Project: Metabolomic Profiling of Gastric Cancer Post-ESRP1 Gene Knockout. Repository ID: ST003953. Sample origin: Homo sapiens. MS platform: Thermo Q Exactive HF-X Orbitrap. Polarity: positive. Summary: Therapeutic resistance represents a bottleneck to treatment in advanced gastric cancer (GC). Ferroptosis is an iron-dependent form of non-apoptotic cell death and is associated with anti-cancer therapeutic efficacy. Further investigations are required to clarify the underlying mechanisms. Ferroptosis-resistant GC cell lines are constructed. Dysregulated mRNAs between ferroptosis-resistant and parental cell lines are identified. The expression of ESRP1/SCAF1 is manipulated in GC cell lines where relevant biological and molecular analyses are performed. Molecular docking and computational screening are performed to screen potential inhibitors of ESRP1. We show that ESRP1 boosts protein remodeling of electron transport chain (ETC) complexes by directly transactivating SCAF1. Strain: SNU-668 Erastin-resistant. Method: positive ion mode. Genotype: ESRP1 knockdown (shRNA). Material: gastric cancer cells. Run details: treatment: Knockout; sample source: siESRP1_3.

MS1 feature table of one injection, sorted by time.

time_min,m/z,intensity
6.05,373.1339,1.9e6
6.05,343.1149,1.7e6
6.05,202.6596,1.3e6
6.05,194.1555,1.3e6
6.05,89.0601,9.7e5
6.05,123.0554,8.9e5
6.05,419.2439,7.9e5
6.05,131.0856,7.8e5
6.05,327.1408,8.9e6
6.05,290.2685,8.3e6
6.05,305.1588,5.1e6
6.05,270.3151,3.7e6
6.05,200.2371,2.6e6
6.05,226.1223,1.6e6
6.05,214.1675,1.5e6
6.05,148.0967,1.1e6
6.05,329.0049,1.1e6
6.06,393.2852,7.8e6
6.06,398.2408,7.5e6
6.06,477.3789,6.9e6
6.06,477.3425,3.8e6
6.06,463.3636,3.1e6
6.06,134.0712,2.4e6
6.06,414.2147,1.6e6
6.07,135.0802,3.3e6
6.07,84.0961,3.1e6
6.07,286.3101,2.3e6
6.07,332.3156,2.2e6
6.07,319.1511,9.5e5
6.07,212.2371,9.0e5
6.07,202.0160,7.8e5
6.07,436.3162,7.7e5
6.08,244.2632,7.0e6
6.08,370.2947,3.3e6
6.08,341.3158,1.6e6
6.08,286.2736,1.5e6
6.08,268.2632,9.3e5
6.09,103.1120,1.1e7
6.09,83.0860,8.4e6
6.09,239.6072,5.9e6
6.09,142.1225,5.7e6
6.09,269.6356,3.5e6
6.09,177.1272,3.4e6
6.09,115.0544,2.9e6
6.09,172.5707,2.4e6
6.09,299.1486,2.3e6
6.09,269.1718,2.0e6
6.09,85.0288,1.8e6
6.09,145.1011,1.3e6
6.09,533.2145,1.3e6
6.09,414.3205,1.2e6
6.09,103.8029,1.1e6
6.09,279.1223,1.0e6
6.10,426.1954,1.3e7
6.10,502.3153,1.3e7
6.10,846.4417,1.3e7
6.10,494.2528,8.8e6
6.10,516.3291,8.8e6
6.10,851.3970,8.3e6
6.10,397.2003,7.2e6
6.10,295.1171,6.7e6
6.10,473.1568,5.8e6
6.10,104.0624,4.8e6
6.10,248.6123,4.2e6
6.10,117.0700,4.1e6
6.10,867.3709,4.0e6
6.10,103.0546,3.9e6
6.10,495.1524,3.9e6
6.10,133.0648,3.5e6
6.10,260.1203,3.5e6
6.10,228.0992,3.0e6
6.10,531.2730,2.7e6
6.10,633.7992,2.6e6
6.10,95.0495,2.3e6
6.10,83.0496,2.0e6
6.10,263.1275,1.8e6
6.10,500.1755,1.5e6
6.10,103.8010,1.5e6
6.10,79.0421,1.5e6
6.10,458.2528,1.4e6
6.10,505.1066,1.3e6
6.10,497.1488,1.2e6
6.10,97.1015,9.6e5
6.10,130.0651,9.4e5
6.11,182.0090,4.3e6
6.11,488.3002,1.8e6
6.11,511.1255,1.6e6
6.11,555.3167,1.5e6
6.11,553.0965,1.3e6
6.11,112.0181,1.1e6
6.11,303.0544,1.1e6
6.12,390.3572,8.5e6
6.12,283.1509,2.3e6
6.12,154.9901,1.7e6
6.12,389.2502,9.8e5
6.12,446.2528,6.6e6
6.12,387.2343,2.6e6
6.12,329.1926,2.0e6
6.12,207.0987,1.8e6
6.12,357.2670,1.7e6
6.12,253.1404,1.5e6
6.12,339.2061,1.3e6
6.12,298.3465,1.3e6
6.12,141.9586,1.0e6
6.13,447.2916,5.2e6
6.13,182.9850,4.7e6
6.13,272.2578,3.1e6
6.13,311.1820,1.6e6
6.13,473.2636,1.5e6
6.13,214.1674,1.1e6
6.13,456.3237,9.5e5
6.14,258.2787,6.0e6
6.14,476.3141,2.0e6
6.14,170.0963,1.7e6
6.14,314.3410,1.6e6
6.14,579.0912,1.3e6
6.14,163.1326,1.1e6
6.15,241.1729,1.1e7
6.15,451.2749,5.0e6
6.15,493.2592,3.2e6
6.15,395.3084,2.8e6
6.15,85.0783,2.2e6
6.15,495.3462,1.8e6
6.15,341.2770,1.6e6
6.15,376.2916,1.6e6
6.15,279.1011,1.5e6
6.15,89.5072,1.3e6
6.15,515.2414,1.1e6
6.15,256.2268,1.1e6
6.15,104.1153,9.7e5
6.15,416.3361,3.0e6
6.15,260.1673,2.5e6
6.15,172.9562,2.3e6
6.15,581.0879,1.6e6
6.15,197.0370,1.6e6
6.15,509.2332,1.4e6
6.15,268.2631,1.1e6
6.15,282.1893,9.6e5
6.15,429.3389,8.9e5
6.16,272.2944,1.4e6
6.16,396.3254,1.2e6
6.16,349.1980,8.1e5
6.17,386.3256,6.1e6
6.17,474.3561,4.5e6
6.17,452.3207,4.0e6
6.17,448.3410,3.5e6
6.17,369.3468,2.1e6
6.17,335.2191,9.3e5
6.17,129.1022,8.5e5
6.18,424.3412,6.7e6
6.18,110.0202,5.9e6
6.18,457.2758,5.9e6
6.18,442.3516,3.7e6
6.18,84.0952,3.6e6
6.18,294.2421,3.1e6
6.18,150.1123,3.0e6
6.18,385.2550,2.6e6
6.18,266.2837,2.3e6
6.18,264.2681,1.2e6
6.18,148.0967,1.2e6
6.18,387.2704,1.2e6
6.18,299.1746,1.2e6
6.18,85.0874,1.2e6
6.18,354.3359,1.2e6
6.18,223.1297,9.4e5
6.19,284.2944,1.2e7
6.19,355.2443,6.2e6
6.19,327.2133,5.2e6
6.19,239.1611,4.1e6
6.19,151.0725,3.1e6
6.19,445.3121,2.9e6
6.19,357.2587,2.5e6
6.19,195.0982,1.8e6
6.19,225.1454,1.8e6
6.19,282.3658,1.2e6
6.19,714.4924,1.1e6
6.19,358.3673,1.0e6
6.19,255.1562,1.0e6
6.19,415.3011,6.3e6
6.19,412.3413,5.2e6
6.19,418.3881,4.9e6
6.19,433.1767,4.2e6
6.19,281.2945,2.0e6
6.19,105.0426,8.5e5
6.19,488.2996,7.9e5
6.20,300.2891,1.0e7
6.20,186.1850,8.9e6
6.20,342.3721,4.2e6
6.20,98.5124,2.3e6
6.20,316.2241,1.2e6
6.20,277.2156,1.2e6
6.21,85.1016,4.0e6
6.21,425.3434,2.5e6
6.21,79.0759,2.4e6
6.21,233.1315,1.3e6
6.21,804.5526,1.1e6
6.21,349.1827,9.9e5
6.21,389.2499,7.8e5
6.22,281.1642,3.4e6
6.22,357.2238,2.6e6
6.22,341.2682,2.3e6
6.22,136.0215,1.7e6
6.22,103.1251,1.3e6
6.22,422.3233,1.3e6
6.22,303.0567,8.2e5
6.23,323.2110,5.1e6
6.23,428.3806,4.6e6
6.23,475.3236,4.3e6
6.23,424.2505,3.7e6
6.23,708.4877,2.3e6
6.23,453.3423,2.2e6
6.23,223.1538,1.8e6
6.23,446.2327,1.4e6
6.23,215.1250,1.2e6
6.23,331.1449,1.0e6
6.23,111.0442,7.8e5
6.23,620.4353,3.5e6
6.23,444.3677,3.0e6
6.23,664.4614,2.8e6
6.23,360.3616,1.4e6
6.23,768.5504,1.4e6
6.23,270.2422,1.4e6
6.23,669.4162,1.3e6
6.23,408.2922,1.3e6
6.23,438.2969,1.1e6
6.23,303.2314,1.1e6
6.23,113.1075,1.0e6
6.23,235.1688,9.9e5
6.24,542.3232,1.6e6
6.24,336.2503,9.9e5
6.24,716.5571,8.7e5
6.24,327.0073,8.2e5
6.25,286.3097,7.3e6
6.25,414.3568,7.1e6
6.25,399.1771,6.3e6
6.25,378.2478,4.0e6
6.25,500.2762,3.5e6
6.25,576.4094,2.6e6
6.25,249.1846,2.3e6
6.25,268.2995,2.0e6
6.25,259.1529,2.0e6
6.25,312.3256,1.9e6
6.25,129.0183,1.6e6
6.25,581.3647,1.6e6
6.25,470.3832,1.2e6
6.25,185.0807,1.1e6
6.25,625.3902,1.1e6
6.26,209.0806,1.1e7
6.26,317.1143,6.6e6
6.26,212.2006,6.1e6
6.26,191.0700,5.7e6
6.26,205.0857,4.9e6
6.26,167.0338,2.4e6
6.26,190.0496,2.2e6
6.26,532.3829,2.2e6
6.26,246.2294,1.3e6
6.26,163.1480,1.3e6
6.26,177.1636,9.6e5
6.26,268.1929,9.3e5
6.26,139.0389,9.3e5
6.26,304.1807,3.5e6
6.26,121.0285,3.2e6
6.26,493.3123,2.1e6
6.26,518.3229,1.3e6
6.26,115.0544,9.2e5
6.26,702.5048,7.9e5
6.27,746.5682,4.5e6
6.27,449.2864,2.7e6
6.27,446.4200,2.3e6
6.27,107.9670,1.8e6
6.27,721.5559,1.1e6
6.28,402.3934,1.1e7
6.28,261.2208,5.8e6
6.28,334.2137,3.1e6
6.28,335.2183,2.8e6
6.28,405.2604,2.5e6
6.28,255.2427,2.0e6
6.28,330.2631,1.8e6
6.28,282.1894,1.5e6
6.28,444.3309,1.3e6
6.28,313.2365,1.1e6
6.28,102.0936,9.0e5
6.28,182.1539,8.3e5
6.29,526.2920,7.6e6
6.29,678.4774,3.8e6
6.29,722.5044,2.8e6
6.29,548.2735,2.8e6
6.29,385.2727,2.6e6
6.29,568.3379,1.9e6
6.29,102.1086,1.8e6
6.29,766.5312,1.6e6
6.29,111.0079,1.6e6
6.29,322.2726,1.3e6
6.29,331.1453,1.2e6
6.29,212.1642,1.2e6
6.30,441.1876,6.2e6
6.30,111.0204,2.1e6
6.30,720.5523,2.0e6
6.30,139.0025,1.9e6
6.30,317.2104,1.8e6
6.30,463.2912,1.5e6
6.30,706.5365,1.3e6
6.30,490.2896,1.2e6
6.30,98.9191,1.1e6
6.30,361.2326,9.0e5
6.30,276.2318,7.2e6
6.30,468.3080,5.2e6
6.30,311.2577,3.4e6
6.30,639.4066,2.6e6
6.30,105.0426,1.1e6
6.30,119.0881,8.0e5
6.31,502.2921,1.2e7
6.31,226.2164,1.0e7
6.31,452.2763,6.8e6
6.31,590.4255,5.5e6
6.31,634.4514,4.5e6
6.31,382.4399,4.5e6
6.31,454.3881,4.3e6
6.31,524.2741,4.0e6
6.31,361.2727,3.8e6
6.31,595.3805,3.2e6
6.31,772.5834,1.9e6
6.31,398.2824,1.9e6
6.31,810.5975,1.9e6
6.31,387.2886,1.6e6
6.31,503.3547,1.4e6
6.31,546.2556,9.4e5
6.32,177.0881,1.2e7
6.32,245.1356,1.0e7
6.32,288.1986,7.4e6
6.32,399.2708,7.4e6
6.32,517.3702,6.8e6
6.32,309.2027,5.4e6
6.32,311.3132,5.2e6
6.32,546.3990,4.7e6
6.32,163.0725,4.6e6
6.32,551.3545,3.8e6
6.32,84.0783,3.6e6
6.32,758.5681,3.6e6
6.32,308.2943,3.0e6
6.32,282.2603,3.0e6
6.32,285.2975,2.5e6
6.32,474.2585,2.4e6
6.32,367.2447,2.3e6
6.32,459.3282,2.3e6
6.32,282.2642,2.1e6
6.32,457.3120,2.1e6
6.32,314.3413,1.9e6
6.32,728.5202,1.8e6
6.32,282.3670,1.6e6
6.32,267.1561,1.5e6
6.32,311.2190,1.2e6
6.32,272.2580,9.4e5
6.33,320.2554,1.1e7
6.33,369.2602,1.1e7
6.33,237.1456,6.6e6
6.33,544.3389,5.2e6
6.33,427.3024,4.9e6
6.33,528.3077,3.8e6
6.33,507.3290,3.6e6
6.33,754.5370,3.3e6
6.33,214.2163,2.5e6
6.33,295.1873,2.3e6
6.33,336.2294,1.9e6
6.33,167.1542,1.4e6
6.33,566.3205,1.3e6
6.33,357.1465,1.2e6
6.33,550.2891,1.1e6
6.33,567.3266,1.1e6
6.33,258.2425,1.1e6
6.33,179.1038,9.5e5
6.33,293.2835,9.1e5
6.33,298.2736,1.1e7
6.33,487.3594,6.2e6
6.33,516.3049,4.9e6
6.33,502.3726,4.0e6
6.33,514.4822,1.2e6
6.34,520.3388,9.4e6
6.34,463.3029,3.8e6
6.34,532.2778,2.9e6
6.34,214.1799,2.8e6
6.34,337.2729,2.4e6
6.34,458.3465,2.2e6
6.34,542.3210,2.2e6
6.34,478.2912,1.7e6
6.34,246.1390,1.5e6
6.34,90.0554,1.4e6
6.34,200.1644,1.4e6
6.34,768.5882,1.0e6
6.35,170.1175,2.9e6
6.35,217.1948,2.3e6
6.35,733.5554,2.1e6
6.35,553.2548,1.6e6
6.35,273.1667,1.6e6
6.35,410.2659,1.3e6
6.35,363.2887,1.2e6
6.35,397.2002,1.2e6
6.35,276.1226,1.1e6
6.35,256.2711,8.5e5
6.36,531.2730,5.0e6
